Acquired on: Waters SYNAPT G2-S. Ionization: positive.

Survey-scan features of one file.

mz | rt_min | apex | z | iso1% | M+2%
297.240 | 10.09 | 1.7e4 | 1 | 16 | -
341.266 | 10.09 | 8.0e3 | 1 | 19 | -
280.263 | 10.17 | 6.8e3 | - | - | -
556.440 | 10.17 | 3.9e3 | - | - | -
577.370 | 10.17 | 3.6e3 | - | - | -
512.414 | 10.18 | 7.2e3 | - | - | -
517.369 | 10.18 | 6.5e3 | 1 | 29 | -
533.343 | 10.18 | 6.2e3 | 1 | 30 | -
429.318 | 10.20 | 1.4e4 | 1 | 24 | -
473.345 | 10.20 | 1.2e4 | 1 | 23 | -
251.046 | 10.20 | 7.7e3 | - | - | -
489.318 | 10.20 | 6.3e3 | 1 | 25 | -
407.336 | 10.20 | 6.1e3 | - | - | -
468.389 | 10.20 | 5.8e3 | 1 | 24 | -
445.291 | 10.20 | 4.5e3 | - | - | -
451.362 | 10.20 | 4.3e3 | 1 | 30 | -
385.291 | 10.22 | 1.3e4 | 1 | 20 | -
341.265 | 10.22 | 9.4e3 | 1 | 18 | -
363.310 | 10.22 | 5.8e3 | 1 | 24 | -
357.239 | 10.22 | 4.3e3 | - | - | -
401.265 | 10.22 | 3.9e3 | - | - | -
545.401 | 10.29 | 4.7e3 | 1 | 36 | -
299.258 | 10.29 | 3.5e3 | - | - | -
501.375 | 10.35 | 6.0e3 | 1 | 31 | -
311.254 | 10.42 | 3.9e4 | 1 | 17 | -
355.281 | 10.42 | 8.8e3 | - | - | -
327.229 | 10.42 | 8.3e3 | 1 | 16 | -
371.255 | 10.42 | 4.3e3 | 1 | 23 | -
457.349 | 10.42 | 4.3e3 | 1 | 29 | -
640.586 | 10.48 | 8.4e3 | 1 | 43 | -
256.263 | 10.49 | 7.4e3 | - | - | -
443.333 | 10.55 | 9.6e3 | 1 | 22 | -
487.359 | 10.55 | 5.2e3 | 1 | 30 | -
421.351 | 10.55 | 3.4e3 | - | - | -
399.307 | 10.56 | 6.9e3 | 1 | 22 | -
377.325 | 10.56 | 3.7e3 | - | - | -
282.279 | 10.61 | 8.5e4 | 1 | 16 | -
270.278 | 10.61 | 1.8e4 | - | - | -
265.252 | 10.61 | 3.8e3 | - | - | -
522.596 | 10.62 | 1.0e4 | 1 | 36 | -
128.951 | 10.62 | 3.6e3 | - | - | -
116.972 | 10.64 | 1.8e4 | - | - | -
113.963 | 10.66 | 1.7e4 | - | - | -
122.964 | 10.66 | 4.0e3 | - | - | -
668.617 | 10.68 | 1.4e4 | 1 | 38 | -
117.959 | 10.68 | 8.5e3 | - | - | -
167.986 | 10.68 | 7.0e3 | 1 | 12 | -
124.964 | 10.69 | 1.1e4 | 1 | 9 | 44
139.988 | 10.73 | 6.5e4 | - | - | -
115.964 | 10.73 | 2.4e4 | - | - | -
141.983 | 10.73 | 2.4e4 | - | - | -
100.956 | 10.73 | 9.8e3 | - | - | -
144.982 | 10.73 | 5.5e3 | - | - | -
325.270 | 10.75 | 7.1e3 | 1 | 20 | -
282.220 | 10.75 | 5.0e3 | - | - | -
143.981 | 10.75 | 3.1e3 | - | - | -
163.990 | 10.77 | 4.1e3 | - | - | -
118.968 | 10.82 | 7.0e3 | - | - | -
550.628 | 10.86 | 7.5e4 | 1 | 35 | 6
165.991 | 10.90 | 1.9e4 | - | - | -
413.322 | 10.92 | 3.7e3 | - | - | -
369.297 | 10.92 | 3.2e3 | - | - | -
815.707 | 11.08 | 3.3e3 | - | - | -
395.221 | 11.10 | 7.8e3 | 1 | 22 | 35
354.194 | 11.10 | 5.1e3 | - | - | -
352.193 | 11.10 | 3.9e3 | - | - | -
161.096 | 11.15 | 1.9e4 | 1 | 19 | -
249.185 | 11.15 | 1.2e4 | 1 | 18 | -
377.208 | 11.15 | 7.6e3 | 1 | 23 | -
577.518 | 11.15 | 7.2e3 | - | - | -
155.129 | 11.15 | 6.5e3 | - | - | -
133.065 | 11.15 | 3.4e3 | - | - | -
284.294 | 11.21 | 3.9e3 | - | - | -
743.981 | 11.23 | 5.0e3 | 2 | 81 | -
746.460 | 11.23 | 4.9e3 | 2 | 80 | -
754.446 | 11.23 | 4.2e3 | 2 | 77 | -
735.992 | 11.23 | 4.1e3 | 2 | 87 | -
733.519 | 11.23 | 3.7e3 | 2 | 86 | -
724.445 | 11.25 | 1.0e4 | 2 | 66 | -
721.969 | 11.25 | 9.1e3 | 2 | 74 | -
713.979 | 11.25 | 7.3e3 | 2 | 80 | -
732.433 | 11.25 | 7.2e3 | 2 | 76 | -
711.504 | 11.25 | 6.2e3 | 2 | 79 | -
716.458 | 11.25 | 4.1e3 | 2 | 74 | -
310.310 | 11.26 | 6.8e3 | - | - | -
702.433 | 11.28 | 1.3e4 | 2 | 73 | -
699.955 | 11.28 | 1.3e4 | 2 | 66 | -
691.966 | 11.28 | 1.2e4 | 2 | 77 | -
710.420 | 11.28 | 9.8e3 | 2 | 79 | -
689.492 | 11.28 | 8.9e3 | 2 | 81 | -
694.445 | 11.28 | 6.0e3 | 2 | 78 | -
680.420 | 11.30 | 1.7e4 | 2 | 68 | -
677.943 | 11.30 | 1.6e4 | 2 | 79 | -
669.954 | 11.30 | 1.5e4 | 2 | 73 | -
667.478 | 11.30 | 1.2e4 | 2 | 76 | -
688.408 | 11.30 | 1.1e4 | 2 | 71 | -
672.432 | 11.30 | 7.4e3 | 2 | 80 | -
658.407 | 11.31 | 1.8e4 | 2 | 73 | -
655.930 | 11.31 | 1.8e4 | 2 | 72 | -
647.941 | 11.31 | 1.8e4 | 2 | 62 | -
666.394 | 11.31 | 1.3e4 | 2 | 58 | -
645.465 | 11.31 | 1.3e4 | 2 | 68 | -
650.418 | 11.31 | 8.7e3 | 2 | 67 | -
636.952 | 11.31 | 3.6e3 | 2 | 74 | -
633.917 | 11.34 | 1.8e4 | 2 | 61 | -
636.393 | 11.34 | 1.6e4 | 2 | 70 | -
625.927 | 11.34 | 1.5e4 | 2 | 64 | -
623.451 | 11.34 | 1.1e4 | 2 | 71 | -
644.380 | 11.34 | 1.1e4 | 2 | 63 | -
628.406 | 11.34 | 8.6e3 | 2 | 59 | -
614.938 | 11.34 | 3.0e3 | 2 | 86 | -
614.381 | 11.36 | 1.3e4 | 2 | 63 | -
611.903 | 11.36 | 1.2e4 | 2 | 70 | -
603.915 | 11.36 | 1.2e4 | 2 | 73 | -
601.439 | 11.36 | 1.0e4 | 2 | 64 | -
622.367 | 11.36 | 8.8e3 | 2 | 62 | -
606.393 | 11.36 | 5.8e3 | 2 | 69 | -
592.925 | 11.36 | 3.7e3 | 2 | 61 | -
581.902 | 11.37 | 9.4e3 | 2 | 67 | -
592.367 | 11.37 | 9.2e3 | 2 | 58 | -
589.890 | 11.37 | 9.1e3 | 2 | 67 | -
579.426 | 11.37 | 7.2e3 | 2 | 73 | -
600.355 | 11.37 | 5.8e3 | 2 | 62 | -
584.380 | 11.37 | 4.3e3 | 2 | 75 | -
567.877 | 11.41 | 6.4e3 | 2 | 60 | -
559.890 | 11.41 | 5.7e3 | 2 | 73 | -
570.355 | 11.41 | 5.6e3 | 2 | 72 | -
557.412 | 11.41 | 4.6e3 | 2 | 64 | -
578.341 | 11.41 | 3.7e3 | 2 | 55 | -
545.863 | 11.43 | 3.7e3 | 2 | 56 | -
537.876 | 11.43 | 3.4e3 | 2 | 64 | -
548.341 | 11.43 | 3.3e3 | 2 | 64 | -
801.692 | 11.44 | 6.6e3 | - | - | -
879.739 | 11.44 | 4.1e3 | - | - | -
854.727 | 11.49 | 3.4e3 | - | - | -
549.487 | 11.56 | 5.3e3 | - | - | -
563.502 | 11.56 | 3.7e3 | - | - | -
523.471 | 11.57 | 5.4e3 | - | - | -
881.753 | 11.57 | 3.9e3 | - | - | -
551.502 | 11.59 | 1.0e4 | - | - | -
905.755 | 11.61 | 4.2e3 | - | - | -
603.533 | 11.65 | 5.2e3 | - | - | -
552.505 | 11.67 | 3.7e3 | - | - | -
537.486 | 11.75 | 6.4e3 | - | - | -
413.265 | 11.83 | 6.3e4 | 1 | 21 | 3
429.239 | 11.83 | 3.8e4 | 1 | 22 | 7
149.023 | 11.83 | 7.3e3 | - | - | -
393.297 | 11.85 | 1.7e4 | 1 | 20 | -
409.271 | 11.85 | 5.9e3 | 1 | 24 | -
423.251 | 11.93 | 3.2e3 | - | - | -
427.281 | 11.98 | 4.0e3 | 1 | 32 | -
610.183 | 11.98 | 3.4e3 | 1 | 57 | -
536.164 | 12.00 | 6.3e3 | 1 | 52 | 35
557.093 | 12.01 | 4.2e3 | 1 | 50 | 46
802.696 | 12.01 | 3.5e3 | - | - | -
855.738 | 12.05 | 4.4e3 | - | - | -
153.113 | 12.09 | 1.5e4 | - | - | -
338.340 | 12.11 | 2.5e4 | 1 | 21 | -
790.473 | 12.14 | 4.5e3 | 2 | 91 | -
782.485 | 12.14 | 4.4e3 | 2 | 91 | -
780.008 | 12.14 | 3.9e3 | 2 | 96 | -
772.020 | 12.14 | 3.4e3 | 2 | 89 | -
760.474 | 12.16 | 9.7e3 | 2 | 87 | -
768.460 | 12.16 | 8.1e3 | 2 | 85 | -
757.997 | 12.16 | 7.3e3 | 2 | 88 | -
747.533 | 12.16 | 5.2e3 | 2 | 85 | -
750.006 | 12.18 | 6.3e3 | 2 | 77 | -
752.487 | 12.18 | 3.4e3 | 2 | 78 | -
738.460 | 12.19 | 1.6e4 | 2 | 80 | -
735.983 | 12.19 | 1.4e4 | 2 | 86 | -
746.447 | 12.19 | 1.4e4 | 2 | 77 | -
727.995 | 12.19 | 1.1e4 | 2 | 83 | -
725.518 | 12.19 | 9.1e3 | 2 | 84 | -
730.474 | 12.19 | 5.9e3 | 2 | 74 | -
716.448 | 12.22 | 2.1e4 | 2 | 83 | -
713.971 | 12.22 | 1.9e4 | 2 | 77 | -
724.435 | 12.22 | 1.8e4 | 2 | 77 | -
705.983 | 12.22 | 1.7e4 | 2 | 74 | -
703.506 | 12.22 | 1.3e4 | 2 | 76 | -
708.461 | 12.22 | 8.7e3 | 2 | 73 | -
694.436 | 12.24 | 2.7e4 | 2 | 74 | -
691.957 | 12.24 | 2.7e4 | 2 | 74 | -
702.422 | 12.24 | 2.3e4 | 2 | 69 | -
683.970 | 12.25 | 2.2e4 | 2 | 75 | -
681.493 | 12.25 | 1.7e4 | 2 | 79 | -
686.449 | 12.25 | 1.2e4 | 2 | 74 | -
672.980 | 12.25 | 3.9e3 | 2 | 76 | -
672.423 | 12.27 | 3.4e4 | 2 | 68 | -
669.944 | 12.27 | 3.3e4 | 2 | 66 | -
661.957 | 12.27 | 2.7e4 | 2 | 69 | -
680.409 | 12.27 | 2.5e4 | 2 | 72 | -
659.479 | 12.27 | 2.1e4 | 2 | 65 | -
664.435 | 12.27 | 1.4e4 | 2 | 71 | -
650.968 | 12.27 | 4.5e3 | 2 | 89 | -
653.444 | 12.27 | 3.1e3 | 2 | 70 | -
650.410 | 12.31 | 2.9e4 | 2 | 73 | -
647.932 | 12.31 | 2.8e4 | 2 | 66 | -
639.943 | 12.31 | 2.4e4 | 2 | 71 | -
658.396 | 12.31 | 2.1e4 | 2 | 69 | -
637.467 | 12.31 | 1.8e4 | 2 | 68 | -
642.422 | 12.31 | 1.4e4 | 2 | 59 | -
628.954 | 12.31 | 5.1e3 | 2 | 62 | -
625.920 | 12.32 | 2.3e4 | 2 | 65 | -
628.396 | 12.32 | 2.2e4 | 2 | 68 | -
617.931 | 12.32 | 2.0e4 | 2 | 62 | -
636.384 | 12.32 | 1.7e4 | 2 | 63 | -
615.455 | 12.32 | 1.4e4 | 2 | 70 | -
620.410 | 12.32 | 9.5e3 | 2 | 71 | -
606.940 | 12.32 | 4.1e3 | 2 | 71 | -
603.907 | 12.37 | 1.5e4 | 2 | 69 | -
606.384 | 12.37 | 1.4e4 | 2 | 66 | -
595.919 | 12.37 | 1.3e4 | 2 | 64 | -
614.371 | 12.37 | 1.0e4 | 2 | 65 | -
593.441 | 12.37 | 9.6e3 | 2 | 65 | -
598.397 | 12.37 | 6.6e3 | 2 | 61 | -
584.927 | 12.37 | 3.4e3 | 2 | 73 | -
581.892 | 12.38 | 1.0e4 | 2 | 68 | -
584.371 | 12.38 | 9.9e3 | 2 | 59 | -
573.905 | 12.38 | 9.6e3 | 2 | 62 | -
571.427 | 12.38 | 7.8e3 | 2 | 57 | -
592.358 | 12.38 | 6.2e3 | 2 | 66 | -
576.384 | 12.38 | 4.8e3 | 2 | 60 | -
441.297 | 12.40 | 1.2e5 | 1 | 23 | 4
457.271 | 12.40 | 8.3e4 | 1 | 21 | 7
419.315 | 12.40 | 6.5e3 | 1 | 29 | -
551.893 | 12.42 | 5.7e3 | 2 | 66 | -
562.357 | 12.42 | 5.7e3 | 2 | 67 | -
559.880 | 12.42 | 5.7e3 | 2 | 59 | -
549.415 | 12.42 | 3.8e3 | 2 | 65 | -
570.345 | 12.42 | 3.8e3 | 2 | 72 | -
529.880 | 12.45 | 3.1e3 | 2 | 62 | -
373.120 | 12.86 | 3.6e3 | - | - | -
433.330 | 12.88 | 3.1e3 | 1 | 31 | -
455.313 | 12.89 | 4.6e4 | 1 | 24 | -
471.287 | 12.89 | 3.4e4 | 1 | 25 | 9
165.114 | 12.91 | 8.5e3 | - | - | -
389.094 | 12.91 | 3.1e3 | - | - | -
150.102 | 13.25 | 8.1e3 | - | - | -
152.118 | 13.25 | 4.2e3 | - | - | -
140.118 | 13.25 | 4.1e3 | - | - | -
139.098 | 13.25 | 3.1e3 | - | - | -
151.098 | 13.27 | 1.5e4 | - | - | -
138.103 | 13.27 | 7.6e3 | - | - | -
126.102 | 13.27 | 5.7e3 | - | - | -
206.139 | 13.27 | 3.8e3 | - | - | -
148.087 | 13.28 | 5.1e3 | - | - | -
177.113 | 13.30 | 5.6e3 | - | - | -
136.087 | 13.33 | 9.7e3 | - | - | -
137.082 | 13.33 | 5.6e3 | - | - | -
485.302 | 13.37 | 4.2e3 | 1 | 27 | -
469.327 | 13.39 | 5.2e3 | 1 | 33 | -
111.092 | 13.43 | 6.2e3 | - | - | -
194.140 | 13.43 | 4.3e3 | - | - | -
180.124 | 13.45 | 4.4e3 | - | - | -
204.124 | 13.45 | 4.3e3 | - | - | -
202.108 | 13.46 | 4.7e3 | - | - | -
134.071 | 13.46 | 4.2e3 | - | - | -
175.097 | 13.48 | 4.6e3 | - | - | -
122.071 | 13.50 | 7.9e3 | 1 | 10 | -
190.108 | 13.51 | 7.1e3 | 1 | 13 | -
217.120 | 13.51 | 3.8e3 | - | - | -
149.082 | 13.54 | 1.3e4 | - | - | -
188.093 | 13.54 | 3.9e3 | - | - | -
176.093 | 13.56 | 6.0e3 | - | - | -
124.087 | 13.58 | 9.7e3 | - | - | -
167.129 | 13.59 | 4.7e3 | - | - | -
163.098 | 13.61 | 1.2e4 | - | - | -
178.108 | 13.61 | 6.4e3 | - | - | -
161.082 | 13.61 | 6.0e3 | 1 | 19 | -
110.071 | 13.63 | 8.7e3 | - | - | -
192.124 | 13.63 | 7.3e3 | 1 | 13 | -
112.087 | 13.69 | 6.4e3 | - | - | -
899.738 | 13.77 | 3.6e3 | - | - | -
925.753 | 13.81 | 3.7e3 | - | - | -
869.698 | 13.85 | 1.5e4 | 1 | 56 | -
179.129 | 13.85 | 4.6e3 | - | - | -
855.683 | 13.85 | 3.7e3 | 1 | 59 | -
817.667 | 13.87 | 1.5e4 | 1 | 51 | 19
921.729 | 13.87 | 1.1e4 | 1 | 61 | -
871.710 | 13.87 | 1.1e4 | 1 | 46 | -
923.742 | 13.87 | 1.1e4 | 1 | 50 | -
845.693 | 13.87 | 9.8e3 | 1 | 42 | -
897.727 | 13.87 | 9.7e3 | 1 | 51 | -
831.682 | 13.87 | 6.6e3 | 1 | 49 | 23
885.723 | 13.87 | 3.2e3 | 1 | 50 | -
843.682 | 13.89 | 2.2e4 | 1 | 51 | -
895.713 | 13.89 | 1.0e4 | 1 | 57 | -
857.697 | 13.89 | 8.6e3 | 1 | 53 | -
883.712 | 13.89 | 4.9e3 | 1 | 53 | -
881.699 | 13.89 | 3.1e3 | - | - | -
229.140 | 13.90 | 8.3e3 | - | - | -
827.709 | 13.94 | 8.9e3 | 1 | 55 | -
853.723 | 13.94 | 6.0e3 | - | - | -
907.769 | 13.94 | 4.0e3 | - | - | -
873.720 | 13.94 | 3.2e3 | - | - | -
217.105 | 13.95 | 3.9e3 | - | - | -
841.723 | 13.95 | 3.7e3 | - | - | -
301.075 | 13.95 | 3.6e3 | - | - | -
240.232 | 14.00 | 6.2e3 | 1 | 18 | -
381.251 | 14.00 | 5.5e3 | 1 | 23 | -
343.295 | 14.00 | 3.8e3 | - | - | -
113.963 | 14.02 | 1.0e4 | - | - | -
122.964 | 14.03 | 3.8e3 | - | - | -
139.988 | 14.05 | 5.8e5 | 1 | 3 | 36
115.964 | 14.05 | 1.7e5 | - | - | -
116.972 | 14.05 | 1.4e5 | 1 | 2 | 35
165.991 | 14.05 | 1.3e5 | 1 | 4 | 35
100.957 | 14.05 | 9.3e4 | 1 | 4 | 12
124.964 | 14.05 | 7.8e4 | 1 | 5 | 37
117.959 | 14.05 | 5.5e4 | - | - | -
143.981 | 14.05 | 2.1e4 | - | - | -
184.001 | 14.05 | 1.1e4 | - | - | -
133.974 | 14.05 | 9.7e3 | - | - | -
130.951 | 14.05 | 7.6e3 | - | - | -
451.154 | 14.05 | 6.3e3 | 1 | 26 | 42
138.980 | 14.05 | 6.3e3 | - | - | -
128.960 | 14.05 | 6.2e3 | - | - | -
119.957 | 14.05 | 6.1e3 | - | - | -
171.978 | 14.05 | 6.0e3 | - | - | -
120.965 | 14.05 | 6.0e3 | - | - | -
145.980 | 14.05 | 5.7e3 | - | - | -
169.984 | 14.05 | 5.4e3 | - | - | -
108.518 | 14.05 | 4.6e3 | - | - | -
100.510 | 14.05 | 4.6e3 | - | - | -
207.018 | 14.05 | 4.5e3 | - | - | -
185.996 | 14.05 | 4.3e3 | - | - | -
135.970 | 14.05 | 4.2e3 | - | - | -
148.962 | 14.05 | 3.9e3 | - | - | -
143.959 | 14.05 | 3.7e3 | - | - | -
156.991 | 14.05 | 3.7e3 | - | - | -
243.884 | 14.05 | 3.5e3 | - | - | -
479.186 | 14.05 | 3.4e3 | - | - | -
132.947 | 14.05 | 3.3e3 | - | - | -
250.863 | 14.05 | 3.1e3 | - | - | -
216.913 | 14.05 | 3.1e3 | - | - | -
198.939 | 14.07 | 1.1e4 | - | - | -
214.917 | 14.08 | 7.6e4 | - | - | -
229.892 | 14.08 | 2.9e4 | - | - | -
232.890 | 14.08 | 1.5e4 | - | - | -
232.927 | 14.08 | 6.1e3 | - | - | -
234.886 | 14.08 | 5.3e3 | - | - | -
244.868 | 14.08 | 3.7e3 | - | - | -
187.002 | 14.08 | 3.5e3 | - | - | -
121.967 | 14.08 | 3.4e3 | - | - | -
247.866 | 14.08 | 3.2e3 | - | - | -
230.891 | 14.08 | 3.1e3 | - | - | -
218.910 | 14.08 | 3.0e3 | - | - | -
112.967 | 14.10 | 1.5e4 | - | - | -
125.986 | 14.10 | 1.0e4 | - | - | -
140.962 | 14.10 | 6.0e3 | - | - | -
420.187 | 14.10 | 3.9e3 | 1 | 28 | -
184.885 | 14.10 | 3.3e3 | - | - | -
392.156 | 14.13 | 9.3e3 | 1 | 21 | -
433.181 | 14.13 | 4.9e3 | 1 | 27 | -
182.962 | 14.16 | 4.0e3 | - | - | -
137.964 | 14.18 | 3.2e3 | - | - | -
1039.516 | 14.25 | 3.2e3 | 1 | 42 | -
131.930 | 14.49 | 4.8e3 | - | - | -
128.951 | 14.57 | 3.8e4 | - | - | -
275.889 | 14.57 | 3.1e3 | - | - | -
